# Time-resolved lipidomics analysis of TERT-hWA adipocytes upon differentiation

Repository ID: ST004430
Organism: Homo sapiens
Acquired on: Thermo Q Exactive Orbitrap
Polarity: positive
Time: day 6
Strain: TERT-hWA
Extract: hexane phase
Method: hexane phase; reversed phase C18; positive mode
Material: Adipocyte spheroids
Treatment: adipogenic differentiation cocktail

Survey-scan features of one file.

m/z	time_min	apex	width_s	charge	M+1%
606.788	29.72	5.0e4	34	-	-
369.189	29.77	5.0e4	40	-	-
402.358	29.77	4.8e4	77	-	-
684.804	29.77	4.5e4	29	-	-
453.399	29.81	8.9e4	1022	-	-
425.907	29.81	6.6e4	419	-	-
322.223	29.86	5.6e4	16	-	-
498.401	29.86	5.5e4	175	-	-
463.132	29.86	5.4e4	143	-	-
493.895	29.86	5.2e4	143	-	-
538.145	29.86	4.8e4	56	-	-
562.521	29.90	9.4e4	456	-	-
269.075	29.90	5.5e4	56	-	-
257.175	29.90	5.3e4	87	-	-
338.342	29.90	4.5e4	21	-	-
551.853	29.90	4.3e4	42	-	-
300.202	29.95	1.3e5	1137	-	-
548.376	29.95	5.4e4	37	-	-
309.168	29.95	5.4e4	16	-	-
325.293	29.95	5.1e4	61	-	-
410.940	29.95	4.2e4	56	-	-
272.222	29.99	5.6e4	24	-	-
497.831	29.99	5.1e4	95	-	-
592.821	29.99	4.3e4	50	-	-
283.840	29.99	4.2e4	21	-	-
362.216	29.99	4.2e4	32	-	-
317.136	30.03	5.1e4	29	-	-
281.843	30.03	4.6e4	16	-	-
291.962	30.03	4.2e4	34	-	-
272.259	30.12	6.0e4	607	-	-
361.856	30.12	4.7e4	85	-	-
631.810	30.12	4.3e4	24	-	-
614.485	30.17	1.7e5	1177	-	-
291.253	30.17	1.5e5	1057	-	-
527.435	30.17	1.2e5	958	-	-
308.941	30.17	9.1e4	376	-	-
311.295	30.17	5.6e4	19	-	-
385.292	30.17	4.8e4	16	-	-
364.234	30.17	4.5e4	24	-	-
307.225	30.17	4.2e4	29	-	-
